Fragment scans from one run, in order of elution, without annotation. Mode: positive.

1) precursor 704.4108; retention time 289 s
{86.0936, 16}; {87.0795, 9}; {181.0864, 12}; {183.1503, 10}; {197.1247, 12}; {211.1423, 9}; {212.1058, 14}; {227.0991, 11}; {229.1548, 27}; {230.1494, 12}; {244.1242, 17}; {245.1209, 12}; {252.1482, 97}; {253.1636, 15}; {284.1560, 11}; {326.2049, 17}; {351.1507, 17}; {365.2299, 53}; {366.2289, 19}; {379.1427, 9}; {393.2234, 35}; {394.2228, 21}; {460.2385, 10}; {462.3041, 14}; {463.2853, 9}; {490.2845, 14}; {494.1722, 9}; {515.2370, 10}; {543.2278, 10}; {545.7975, 10}; {561.3531, 21}; {562.3553, 15}; {589.3437, 54}; {590.3497, 18}; {607.3685, 18}; {704.4102, 100}

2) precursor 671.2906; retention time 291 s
{85.0859, 13}; {87.1036, 16}; {122.0643, 12}; {129.1004, 13}; {151.0658, 18}; {169.1340, 13}; {183.1494, 24}; {203.1036, 16}; {215.1372, 22}; {216.1302, 13}; {229.1563, 40}; {230.1124, 14}; {244.1315, 20}; {245.1025, 17}; {245.1309, 39}; {250.1007, 19}; {252.0761, 100}; {253.0774, 17}; {263.1412, 14}; {267.1279, 17}; {268.1063, 13}; {278.0904, 89}; {279.0904, 32}; {296.0990, 82}; {297.1075, 14}; {298.2029, 14}; {318.1503, 12}; {326.2207, 13}; {335.1073, 16}; {356.1439, 13}; {379.1366, 12}; {401.2202, 14}; {425.1236, 51}; {443.1366, 29}; {444.1292, 15}; {563.2844, 16}

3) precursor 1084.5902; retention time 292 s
{183.1476, 14}; {199.1044, 20}; {226.1083, 16}; {227.1054, 34}; {229.1179, 14}; {245.1282, 15}; {247.1209, 14}; {280.1987, 18}; {284.1311, 14}; {308.1912, 15}; {337.2225, 41}; {344.1817, 100}; {345.1805, 27}; {365.2193, 25}; {409.2460, 14}; {454.2347, 17}; {455.2657, 16}; {486.2555, 14}; {519.2821, 21}; {556.3381, 17}; {577.3041, 20}; {583.3206, 49}; {584.3269, 20}; {609.3429, 13}; {610.3474, 22}; {620.3419, 21}; {638.3448, 34}; {639.3763, 21}; {743.9365, 18}; {834.4653, 15}; {849.4327, 17}; {926.4976, 75}; {927.4966, 34}; {928.5024, 22}; {1032.5966, 40}; {1056.5343, 17}

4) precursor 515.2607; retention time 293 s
{83.0591, 24}; {110.0727, 100}; {115.0921, 36}; {116.0677, 25}; {130.0840, 29}; {143.1118, 30}; {148.0628, 34}; {148.1248, 25}; {149.0310, 24}; {155.0888, 24}; {169.1288, 22}; {195.0582, 24}; {200.1033, 22}; {217.1325, 31}; {229.1563, 24}; {238.0965, 50}; {239.1081, 32}; {244.1675, 89}; {245.1280, 34}; {250.1704, 27}; {266.0916, 40}; {266.1266, 45}; {266.1635, 52}; {270.1120, 30}; {294.1338, 27}; {295.1132, 36}; {306.0817, 26}; {323.1147, 26}; {358.1246, 22}; {368.1823, 23}; {374.1844, 37}; {379.6817, 24}; {387.6973, 25}; {402.1881, 59}; {446.6809, 23}; {474.1561, 28}

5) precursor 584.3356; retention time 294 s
{97.0880, 19}; {102.0543, 21}; {110.0708, 42}; {120.0808, 42}; {147.0792, 27}; {158.0619, 33}; {183.1493, 29}; {195.1500, 33}; {199.1092, 22}; {211.1342, 24}; {211.1751, 29}; {215.1375, 100}; {224.0907, 20}; {227.1024, 19}; {229.1364, 45}; {230.1310, 24}; {243.1460, 37}; {245.1188, 25}; {252.1456, 33}; {254.1988, 18}; {257.1350, 23}; {280.1440, 36}; {296.0964, 20}; {297.1053, 27}; {302.1564, 18}; {320.0884, 27}; {324.2017, 19}; {342.2113, 34}; {352.2137, 21}; {371.2188, 20}; {437.2874, 18}; {443.2007, 26}; {454.2368, 21}; {489.7632, 19}; {493.2446, 18}; {558.0059, 22}

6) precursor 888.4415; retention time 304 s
{116.0760, 15}; {126.0493, 15}; {127.0843, 14}; {129.1013, 15}; {141.1001, 14}; {156.1017, 16}; {169.1331, 20}; {183.1559, 31}; {187.1087, 15}; {211.1400, 17}; {215.1371, 14}; {217.1225, 17}; {229.1540, 43}; {229.1873, 23}; {230.1102, 15}; {230.1609, 31}; {231.1569, 14}; {244.1286, 21}; {244.1554, 15}; {263.1383, 14}; {292.9980, 14}; {300.1438, 14}; {359.1585, 34}; {360.1329, 15}; {360.1826, 19}; {383.2275, 100}; {384.2303, 21}; {455.2669, 15}; {458.2469, 16}; {496.9289, 15}; {506.2296, 21}; {528.2842, 20}; {570.5923, 18}; {696.2567, 18}; {756.4969, 14}; {841.9270, 15}

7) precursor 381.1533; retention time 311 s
{97.0861, 5}; {105.0329, 100}; {106.0391, 4}; {107.0540, 5}; {110.0729, 4}; {110.0995, 4}; {129.1035, 6}; {132.9997, 4}; {146.0335, 9}; {153.0742, 4}; {156.0471, 4}; {163.0600, 8}; {167.0578, 6}; {185.0714, 6}; {186.1017, 4}; {199.0774, 5}; {202.1133, 5}; {212.0818, 5}; {213.0762, 7}; {214.0987, 7}; {231.1216, 9}; {280.1418, 10}; {295.1968, 6}; {381.1510, 15}

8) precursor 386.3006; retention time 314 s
{97.0724, 14}; {100.1178, 14}; {101.0348, 12}; {108.0786, 13}; {110.0724, 27}; {115.0864, 100}; {116.0651, 13}; {117.0589, 14}; {131.0445, 13}; {157.1390, 17}; {159.0810, 15}; {182.0855, 14}; {189.0992, 13}; {191.1489, 13}; {214.2152, 20}; {219.1741, 20}; {227.1347, 14}; {228.1394, 13}; {231.1044, 15}; {240.0974, 12}; {254.1576, 16}; {268.1489, 15}; {283.0516, 13}; {294.2650, 16}; {303.1034, 13}; {304.1208, 26}; {306.1360, 13}; {309.1378, 15}; {311.1329, 13}; {311.2621, 16}; {317.0727, 13}; {321.1099, 12}; {331.2042, 13}; {334.1191, 14}; {340.2107, 21}; {343.0581, 14}

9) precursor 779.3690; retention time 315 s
{120.0849, 4}; {198.1229, 5}; {213.0632, 4}; {226.1167, 11}; {227.1132, 5}; {280.1431, 61}; {281.1475, 18}; {308.1382, 100}; {308.2025, 4}; {309.1420, 22}; {310.1397, 5}; {355.1651, 6}; {356.1642, 6}; {472.2380, 18}; {473.2469, 6}

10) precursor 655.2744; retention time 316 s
{115.0878, 3}; {141.0599, 1}; {169.1343, 2}; {186.1241, 1}; {187.1049, 2}; {229.1221, 2}; {230.1105, 2}; {245.1316, 1}; {278.1155, 1}; {284.1244, 2}; {289.1319, 1}; {308.1323, 2}; {317.1186, 2}; {321.1596, 3}; {329.2838, 3}; {342.2816, 2}; {354.2219, 2}; {360.1938, 2}; {373.2374, 2}; {379.1151, 1}; {401.7439, 2}; {416.2716, 2}; {430.2077, 2}; {433.8104, 2}; {505.2404, 2}; {509.1978, 2}; {523.7718, 1}; {574.9734, 1}; {593.7948, 2}; {595.2244, 2}; {595.2572, 3}; {596.2629, 4}; {597.2452, 2}; {604.7432, 2}; {647.5072, 1}; {655.2750, 100}

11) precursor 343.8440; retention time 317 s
{81.0425, 12}; {84.0849, 22}; {86.0936, 10}; {93.0492, 11}; {103.0527, 10}; {110.0710, 100}; {116.0684, 16}; {120.0822, 39}; {129.1020, 18}; {130.0870, 23}; {133.0074, 13}; {139.0087, 11}; {147.1145, 23}; {151.0952, 12}; {167.0635, 13}; {186.1208, 14}; {191.1378, 11}; {210.1320, 12}; {213.1144, 12}; {217.1301, 15}; {221.1407, 12}; {222.0645, 15}; {222.1254, 10}; {227.1316, 12}; {240.0756, 54}; {240.2316, 35}; {241.2364, 12}; {244.1594, 29}; {251.1514, 11}; {263.1370, 11}; {264.1278, 11}; {268.0714, 21}; {279.0784, 17}; {335.1499, 50}; {341.1801, 18}; {342.1764, 18}

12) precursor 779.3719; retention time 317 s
{87.0924, 4}; {157.0593, 4}; {167.0609, 6}; {198.1192, 8}; {226.1206, 14}; {230.1207, 5}; {235.1153, 6}; {280.1442, 62}; {281.1453, 12}; {308.0911, 5}; {308.1391, 100}; {309.1423, 22}; {355.1603, 10}; {357.1912, 5}; {375.1916, 5}; {413.2194, 4}; {445.1865, 4}; {472.2357, 18}; {473.2440, 5}

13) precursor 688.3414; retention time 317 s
{58.9381, 9}; {86.0991, 11}; {92.9476, 9}; {93.0089, 12}; {102.0603, 12}; {110.0707, 10}; {116.0709, 26}; {117.0567, 10}; {120.0761, 10}; {129.0687, 10}; {162.0632, 11}; {173.1296, 13}; {183.1486, 40}; {184.1478, 13}; {211.0724, 10}; {211.1446, 59}; {212.1445, 11}; {230.1147, 16}; {253.1002, 14}; {268.0706, 21}; {299.1022, 9}; {326.2059, 21}; {327.2068, 13}; {335.1474, 100}; {336.1508, 26}; {337.1342, 12}; {363.1428, 70}; {364.1458, 35}; {440.9481, 10}; {452.1505, 10}; {460.1921, 11}; {498.2899, 9}; {539.9915, 12}; {601.9980, 18}; {609.4990, 10}; {639.9724, 10}

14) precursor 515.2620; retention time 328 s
{91.0544, 17}; {110.0731, 14}; {111.0999, 12}; {130.0807, 12}; {141.1048, 14}; {147.1093, 17}; {167.0605, 23}; {167.0644, 19}; {185.0730, 12}; {196.0620, 11}; {212.0812, 16}; {213.0931, 17}; {218.0896, 16}; {230.1132, 14}; {235.1232, 12}; {244.1630, 19}; {245.1623, 14}; {250.0798, 13}; {251.9315, 11}; {262.1325, 14}; {267.1246, 12}; {269.9030, 13}; {272.1282, 13}; {280.1424, 100}; {281.1405, 23}; {285.1439, 12}; {289.1624, 16}; {308.1348, 51}; {310.1417, 16}; {313.2193, 12}; {316.1284, 11}; {325.1941, 17}; {326.1914, 13}; {347.6682, 12}; {390.1787, 12}; {479.3930, 13}

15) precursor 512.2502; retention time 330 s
{110.0698, 15}; {129.1051, 16}; {134.0710, 12}; {147.1102, 12}; {158.0624, 14}; {162.1419, 15}; {175.0654, 13}; {182.0910, 12}; {185.0707, 17}; {208.9668, 12}; {211.1459, 17}; {225.0159, 13}; {229.1532, 20}; {232.1290, 13}; {236.1010, 16}; {259.1286, 12}; {266.1232, 24}; {280.1432, 100}; {281.1495, 14}; {283.1145, 19}; {286.1655, 12}; {292.1346, 12}; {301.0985, 17}; {307.1387, 13}; {308.1366, 55}; {309.1406, 22}; {313.1422, 12}; {327.2263, 13}; {386.6533, 12}; {393.6814, 12}; {403.0562, 13}; {461.2371, 12}; {461.6940, 12}; {478.3059, 12}; {500.2803, 12}; {505.6967, 12}

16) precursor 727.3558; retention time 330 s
{103.0581, 8}; {116.0741, 20}; {131.0820, 8}; {143.0953, 8}; {155.0877, 8}; {159.0912, 15}; {172.0383, 8}; {175.0970, 9}; {183.1481, 51}; {211.1425, 52}; {212.0933, 9}; {220.9081, 8}; {229.1552, 21}; {240.1038, 8}; {253.1638, 9}; {261.0880, 9}; {287.1213, 9}; {307.0809, 10}; {314.1696, 14}; {315.1165, 8}; {326.2029, 40}; {341.1740, 8}; {365.1926, 8}; {374.1620, 100}; {375.1644, 35}; {402.1538, 51}; {403.1547, 18}; {411.1376, 8}; {415.6965, 9}; {442.1558, 9}; {442.2185, 8}; {492.0715, 8}; {499.2168, 10}; {521.6354, 8}; {698.7193, 8}; {721.7411, 9}

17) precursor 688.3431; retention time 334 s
{116.0713, 11}; {183.1490, 76}; {184.1517, 9}; {211.1445, 66}; {212.1482, 10}; {229.1552, 10}; {250.0603, 12}; {268.0709, 23}; {269.0725, 8}; {326.2061, 21}; {327.2102, 7}; {335.1496, 100}; {336.1522, 21}; {363.1445, 57}; {364.1467, 17}; {460.1934, 12}; {461.2003, 7}

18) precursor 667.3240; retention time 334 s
{119.0895, 6}; {120.0672, 7}; {129.0983, 11}; {140.0478, 6}; {140.0820, 6}; {166.0812, 6}; {171.1114, 9}; {177.0859, 6}; {180.0262, 9}; {183.1117, 6}; {185.0740, 16}; {193.1219, 7}; {195.0540, 12}; {213.0657, 7}; {220.1082, 6}; {224.0449, 7}; {226.1295, 6}; {261.0232, 7}; {263.9731, 7}; {264.1129, 100}; {265.1123, 22}; {292.1068, 88}; {293.1112, 24}; {295.1526, 6}; {345.1307, 7}; {360.1963, 10}; {384.1053, 8}; {428.6513, 7}; {440.1893, 8}; {462.2197, 9}; {492.7438, 7}; {535.5464, 7}; {540.0119, 9}; {571.7757, 6}; {622.0316, 30}; {623.0217, 7}

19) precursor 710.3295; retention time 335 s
{86.0955, 14}; {138.0544, 13}; {138.0847, 12}; {166.0889, 11}; {171.0568, 13}; {186.1204, 12}; {199.1936, 12}; {201.1171, 12}; {229.1575, 15}; {236.0828, 11}; {259.1239, 14}; {333.8688, 13}; {335.1973, 14}; {339.2732, 11}; {345.6553, 14}; {348.1847, 12}; {348.2248, 12}; {387.2047, 14}; {413.2237, 13}; {420.7697, 12}; {421.1082, 12}; {427.2449, 13}; {441.1741, 12}; {445.2207, 16}; {448.2751, 12}; {453.1897, 11}; {453.2592, 14}; {454.1949, 16}; {498.8632, 12}; {527.2116, 13}; {567.2727, 24}; {614.2729, 11}; {620.7945, 11}; {645.3956, 11}; {675.3784, 12}; {710.3239, 100}

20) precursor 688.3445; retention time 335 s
{86.0986, 5}; {116.0710, 15}; {117.0754, 4}; {183.1490, 89}; {184.1531, 8}; {211.1437, 78}; {212.1479, 5}; {229.1524, 12}; {250.0623, 25}; {268.0709, 29}; {269.0736, 5}; {279.0833, 8}; {326.2049, 26}; {335.1478, 100}; {336.1531, 25}; {363.1437, 60}; {364.1466, 20}; {365.1543, 6}; {460.1924, 13}; {461.1986, 11}

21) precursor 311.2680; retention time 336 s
{107.0664, 10}; {110.0653, 11}; {111.0435, 11}; {115.0819, 16}; {119.0829, 9}; {123.1141, 9}; {129.0699, 11}; {131.0683, 10}; {131.9779, 10}; {140.9869, 9}; {148.0355, 10}; {164.0789, 11}; {167.0591, 9}; {167.1100, 11}; {169.0169, 14}; {176.1559, 12}; {179.0886, 11}; {181.0410, 10}; {183.0660, 9}; {183.1225, 12}; {186.0689, 10}; {208.0885, 10}; {209.1192, 16}; {211.1294, 11}; {225.1203, 9}; {228.0375, 9}; {229.1134, 10}; {230.1134, 11}; {230.1435, 9}; {249.1065, 9}; {266.1281, 11}; {267.1248, 9}; {269.1168, 10}; {287.1125, 10}; {289.1863, 9}; {311.2701, 100}

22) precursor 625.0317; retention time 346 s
{393.9706, 5}; {475.9954, 5}; {477.9888, 8}; {540.0062, 18}; {541.0083, 4}; {558.0153, 7}; {622.0296, 100}; {623.0300, 36}

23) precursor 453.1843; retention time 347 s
{84.0749, 14}; {95.0908, 18}; {112.0890, 14}; {115.0311, 13}; {131.0318, 16}; {136.0808, 14}; {140.0725, 12}; {156.0786, 14}; {156.1016, 12}; {164.9288, 14}; {167.0918, 13}; {196.0052, 13}; {196.0831, 13}; {206.0945, 13}; {217.1629, 13}; {225.1200, 12}; {249.1025, 12}; {251.1205, 12}; {261.1353, 12}; {270.1610, 19}; {283.1536, 13}; {286.0543, 14}; {308.1914, 13}; {328.8245, 16}; {345.1820, 14}; {347.1495, 13}; {350.2191, 12}; {368.3061, 13}; {373.9543, 13}; {393.9848, 15}; {396.2110, 12}; {409.1678, 14}; {411.1734, 13}; {419.6650, 13}; {427.0390, 14}; {453.1842, 100}

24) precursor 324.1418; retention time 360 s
{123.1167, 11}; {140.0485, 8}; {155.0324, 5}; {167.0599, 97}; {168.0639, 7}; {181.0783, 5}; {185.0706, 100}; {186.0735, 7}; {195.0536, 34}; {212.0797, 13}; {213.0670, 41}; {214.0721, 8}; {224.0835, 9}; {262.1367, 14}; {263.1077, 5}; {263.1443, 5}; {280.1431, 76}; {281.1477, 7}

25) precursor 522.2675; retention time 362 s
{110.0757, 8}; {111.0078, 7}; {120.0478, 7}; {126.0404, 6}; {150.0544, 6}; {164.9252, 6}; {167.0600, 7}; {185.0715, 8}; {201.0888, 7}; {213.0670, 11}; {214.0691, 6}; {229.1579, 7}; {239.1160, 7}; {240.1160, 7}; {258.0992, 7}; {266.1302, 100}; {267.1274, 36}; {268.1280, 7}; {272.0692, 7}; {280.0981, 10}; {280.1443, 30}; {281.1071, 6}; {281.1538, 7}; {294.1222, 23}; {295.1263, 11}; {301.1312, 6}; {304.1604, 6}; {308.1378, 15}; {309.1440, 6}; {338.0621, 6}; {370.0325, 6}; {382.0819, 6}; {400.7248, 7}; {420.2640, 6}; {430.2204, 6}; {485.2954, 8}

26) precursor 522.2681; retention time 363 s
{102.0544, 12}; {117.0740, 10}; {120.0805, 11}; {127.1183, 11}; {136.9146, 12}; {150.0277, 11}; {155.0529, 10}; {157.1639, 11}; {174.0909, 10}; {184.1136, 11}; {192.1534, 11}; {195.0554, 19}; {207.1089, 11}; {213.0658, 14}; {247.1276, 10}; {263.0501, 10}; {266.1284, 100}; {267.1299, 13}; {280.1419, 29}; {281.1472, 21}; {281.2037, 11}; {290.0555, 11}; {294.1132, 31}; {308.1370, 33}; {311.1789, 11}; {321.1599, 15}; {326.2166, 10}; {331.1682, 10}; {333.0011, 11}; {333.6761, 10}; {392.2036, 11}; {412.1859, 11}; {422.1487, 10}; {485.0852, 11}; {497.7491, 11}; {505.2851, 12}

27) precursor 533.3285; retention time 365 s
{84.0476, 17}; {116.0718, 15}; {137.1286, 20}; {144.0633, 16}; {148.0644, 16}; {175.0839, 22}; {176.0820, 18}; {195.0769, 17}; {210.9108, 15}; {242.0356, 20}; {254.1323, 16}; {259.1444, 18}; {264.7906, 15}; {281.1303, 19}; {292.1276, 15}; {297.1226, 16}; {297.1690, 15}; {298.2509, 19}; {301.9077, 16}; {308.1392, 15}; {313.1579, 16}; {318.8376, 18}; {324.1090, 15}; {348.1948, 16}; {349.1599, 16}; {368.2070, 17}; {373.1630, 17}; {375.2163, 18}; {376.1701, 20}; {393.2198, 16}; {444.2375, 15}; {462.1936, 20}; {498.5786, 23}; {522.6115, 15}; {531.3406, 15}; {533.3238, 100}

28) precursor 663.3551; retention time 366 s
{97.9930, 3}; {109.0271, 3}; {129.1002, 3}; {133.0647, 3}; {134.9978, 3}; {168.0336, 4}; {184.0784, 3}; {221.9905, 3}; {230.1042, 4}; {233.1627, 4}; {241.0809, 3}; {248.8209, 3}; {260.9234, 3}; {271.1093, 3}; {293.1102, 3}; {339.1776, 3}; {344.1082, 3}; {359.2264, 4}; {367.2045, 3}; {382.6726, 3}; {411.2984, 3}; {414.2424, 3}; {444.7087, 3}; {455.2711, 3}; {465.2669, 3}; {471.1293, 3}; {501.2951, 8}; {502.2994, 7}; {506.2285, 3}; {555.1760, 3}; {571.3018, 3}; {580.3004, 3}; {622.0171, 11}; {634.0428, 3}; {657.3790, 3}; {663.3556, 100}

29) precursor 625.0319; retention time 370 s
{393.9708, 8}; {475.9947, 5}; {477.9905, 9}; {540.0046, 19}; {558.0143, 5}; {622.0278, 100}; {623.0309, 46}

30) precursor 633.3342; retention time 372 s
{97.0235, 7}; {99.0665, 7}; {102.0576, 8}; {121.0999, 7}; {130.0514, 8}; {153.0939, 7}; {167.0639, 16}; {183.1476, 21}; {187.1360, 8}; {195.1103, 7}; {199.0701, 8}; {211.1504, 19}; {220.9731, 7}; {222.0766, 7}; {229.1566, 8}; {271.0506, 7}; {280.1431, 100}; {281.1453, 31}; {305.1979, 7}; {308.1398, 43}; {308.1882, 7}; {309.1394, 20}; {314.1525, 7}; {326.1997, 11}; {343.3529, 8}; {405.1934, 9}; {415.1859, 8}; {419.2297, 7}; {435.6966, 7}; {439.1763, 7}; {453.2717, 7}; {454.1397, 9}; {472.0857, 7}; {486.2769, 7}; {488.3173, 8}; {544.1967, 7}

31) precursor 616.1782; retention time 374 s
{115.0930, 7}; {124.9493, 9}; {129.0997, 7}; {151.0056, 8}; {188.9322, 7}; {213.0809, 7}; {214.0895, 7}; {217.1162, 7}; {222.9928, 7}; {231.1306, 6}; {235.1277, 10}; {247.9470, 7}; {285.2582, 6}; {288.1494, 7}; {352.0184, 8}; {359.2379, 6}; {387.1107, 8}; {404.8419, 7}; {415.9720, 7}; {426.2264, 7}; {439.2221, 7}; {470.9785, 10}; {477.9927, 8}; {479.0974, 7}; {487.2856, 7}; {496.1612, 9}; {540.0248, 7}; {545.7187, 8}; {555.1740, 9}; {557.1644, 29}; {558.1681, 19}; {559.7805, 8}; {560.3308, 9}; {575.2457, 8}; {614.1830, 13}; {616.1733, 100}

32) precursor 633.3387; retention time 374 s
{105.8767, 10}; {116.0683, 14}; {123.0678, 8}; {126.0516, 8}; {129.1027, 8}; {148.0572, 8}; {162.0178, 8}; {175.1180, 7}; {182.0614, 8}; {183.1472, 20}; {206.0519, 10}; {210.1062, 7}; {211.1449, 27}; {212.1471, 11}; {227.2067, 7}; {229.1520, 12}; {243.0914, 7}; {280.1425, 100}; {280.1906, 13}; {281.1478, 28}; {282.1767, 9}; {295.1866, 8}; {307.1213, 7}; {308.1378, 78}; {309.1404, 46}; {310.1402, 11}; {323.9946, 8}; {326.2096, 22}; {342.1753, 8}; {364.0917, 9}; {365.1355, 8}; {418.7086, 8}; {418.8879, 7}; {437.1791, 8}; {437.2099, 10}; {464.0974, 8}

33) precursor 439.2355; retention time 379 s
{84.0768, 6}; {96.0801, 7}; {107.0787, 8}; {142.9432, 8}; {152.9366, 7}; {156.0670, 6}; {162.9021, 6}; {167.0667, 6}; {168.0735, 9}; {181.0919, 7}; {185.0724, 25}; {187.0164, 10}; {192.1452, 9}; {195.0526, 13}; {197.2094, 8}; {211.1464, 7}; {212.0798, 15}; {213.0612, 19}; {213.0843, 14}; {215.1429, 7}; {221.0470, 7}; {235.0607, 7}; {262.1315, 13}; {263.1212, 8}; {267.0046, 7}; {280.1449, 100}; {281.1494, 25}; {299.1925, 7}; {302.1947, 7}; {308.1464, 13}; {308.8271, 8}; {313.2171, 8}; {316.1604, 7}; {326.1701, 8}; {338.0696, 7}; {385.1266, 7}

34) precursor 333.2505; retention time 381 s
{55.9880, 7}; {83.0882, 7}; {105.0337, 7}; {107.0828, 8}; {109.1018, 9}; {116.0825, 9}; {123.1185, 5}; {125.0804, 5}; {127.0376, 6}; {130.0825, 5}; {130.9977, 5}; {135.0579, 6}; {156.8849, 5}; {159.1161, 8}; {163.1101, 9}; {179.0645, 6}; {186.9129, 6}; {191.0033, 6}; {191.0889, 5}; {199.1470, 7}; {208.1171, 6}; {212.8639, 6}; {214.1447, 6}; {241.0532, 7}; {256.0053, 5}; {258.2365, 6}; {287.1942, 8}; {293.2090, 5}; {295.1683, 5}; {296.3043, 7}; {303.1109, 8}; {313.1842, 7}; {317.2214, 6}; {331.1261, 5}; {331.3128, 5}; {333.2505, 100}

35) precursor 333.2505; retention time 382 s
{107.0828, 5}; {129.0949, 4}; {141.0576, 4}; {145.0947, 6}; {146.9153, 5}; {147.1178, 5}; {149.0602, 4}; {157.0692, 6}; {159.0083, 4}; {159.0723, 5}; {159.1211, 5}; {167.0687, 4}; {175.1179, 6}; {193.1134, 4}; {202.0652, 5}; {203.1148, 5}; {205.0941, 4}; {213.0553, 5}; {213.1307, 5}; {213.1713, 5}; {219.1064, 5}; {225.1708, 4}; {230.0981, 7}; {232.1318, 5}; {241.1568, 5}; {258.1438, 4}; {259.1700, 4}; {270.8835, 5}; {271.7446, 4}; {284.2820, 4}; {286.1686, 4}; {287.1946, 8}; {288.0986, 4}; {289.2151, 4}; {315.1819, 4}; {333.2489, 100}

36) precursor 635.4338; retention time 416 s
{82.9452, 6}; {116.0751, 7}; {132.9869, 7}; {133.1039, 6}; {156.0770, 6}; {163.0036, 5}; {171.0048, 6}; {173.0645, 6}; {175.0944, 6}; {196.8607, 6}; {198.1150, 6}; {203.2142, 6}; {211.1376, 6}; {213.0874, 6}; {222.1389, 5}; {227.9085, 6}; {231.0099, 6}; {244.1122, 6}; {267.1087, 6}; {273.0047, 6}; {281.9711, 6}; {282.1147, 6}; {292.2264, 6}; {364.1451, 6}; {365.1313, 11}; {367.9214, 6}; {373.1672, 5}; {385.1462, 5}; {408.2007, 7}; {426.9698, 6}; {446.6773, 7}; {489.7990, 6}; {493.1657, 5}; {494.2964, 6}; {613.6291, 6}; {635.4329, 100}

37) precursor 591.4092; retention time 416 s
{102.0585, 4}; {129.1005, 3}; {131.0638, 3}; {146.9998, 3}; {155.0852, 3}; {156.0745, 3}; {157.1940, 3}; {159.0587, 4}; {178.1747, 3}; {187.0980, 3}; {220.0611, 4}; {223.1473, 3}; {230.9646, 4}; {242.8532, 3}; {260.0575, 4}; {261.1292, 3}; {272.8668, 3}; {278.0661, 3}; {296.0788, 3}; {309.2047, 3}; {311.1265, 3}; {314.1283, 3}; {321.2443, 3}; {344.1049, 3}; {359.2080, 3}; {367.9442, 3}; {396.1979, 3}; {420.4763, 3}; {430.1300, 3}; {467.2548, 3}; {508.9568, 3}; {517.2456, 3}; {547.2897, 4}; {554.1234, 3}; {589.0970, 3}; {591.4089, 100}

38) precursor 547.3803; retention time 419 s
{98.0580, 4}; {118.0395, 6}; {129.1162, 4}; {135.0509, 4}; {141.1024, 4}; {144.0697, 4}; {170.0494, 5}; {173.1245, 4}; {182.1229, 5}; {184.8938, 4}; {192.0652, 4}; {197.0223, 4}; {197.1535, 4}; {221.1148, 5}; {227.2007, 5}; {238.0413, 4}; {242.2861, 4}; {264.0989, 4}; {265.0301, 4}; {276.1202, 4}; {277.0789, 4}; {289.1455, 4}; {331.2188, 5}; {357.9317, 4}; {385.0717, 4}; {390.8741, 6}; {415.1978, 4}; {426.1729, 5}; {428.7661, 4}; {433.2146, 4}; {452.1465, 4}; {453.0684, 4}; {480.2378, 4}; {481.2358, 4}; {484.8794, 4}; {547.3802, 100}

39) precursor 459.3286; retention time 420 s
{84.0768, 2}; {86.0974, 2}; {104.0501, 2}; {111.1168, 2}; {120.0806, 1}; {136.0617, 2}; {140.9963, 2}; {148.0670, 2}; {155.0852, 2}; {156.0844, 2}; {157.9875, 2}; {181.0598, 2}; {183.1118, 2}; {188.0072, 1}; {188.1462, 2}; {216.1187, 2}; {234.1869, 2}; {236.1469, 1}; {239.0608, 2}; {247.2121, 1}; {261.0328, 2}; {261.1262, 2}; {287.1483, 2}; {303.0904, 1}; {312.9242, 2}; {316.6696, 2}; {321.2669, 2}; {336.8136, 2}; {339.1707, 3}; {400.1046, 2}; {404.0702, 2}; {408.2247, 1}; {442.0764, 2}; {451.3948, 2}; {457.3403, 2}; {459.3298, 100}

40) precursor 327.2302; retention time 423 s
{91.0543, 6}; {109.0978, 8}; {109.9694, 7}; {111.0393, 8}; {120.0457, 4}; {129.1095, 6}; {138.0077, 5}; {149.0275, 11}; {149.1088, 5}; {156.0869, 5}; {161.1260, 6}; {170.1144, 5}; {174.1278, 6}; {177.0541, 6}; {177.0911, 5}; {196.9360, 7}; {198.9467, 4}; {202.8643, 7}; {204.8610, 5}; {205.2025, 4}; {212.1744, 5}; {216.1245, 5}; {224.9742, 4}; {228.8938, 5}; {235.0607, 7}; {235.1125, 7}; {237.9004, 5}; {241.0812, 5}; {252.1054, 7}; {258.1217, 5}; {285.1845, 5}; {291.2248, 5}; {299.0447, 5}; {301.2659, 8}; {325.2124, 17}; {327.2286, 100}

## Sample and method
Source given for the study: environmental samples
Mass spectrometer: maXis
Preparation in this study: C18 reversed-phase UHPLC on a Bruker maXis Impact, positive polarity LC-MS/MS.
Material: bacterial isolate
Setting: cave
Study: Cave Bacteria Metabolic Profiling
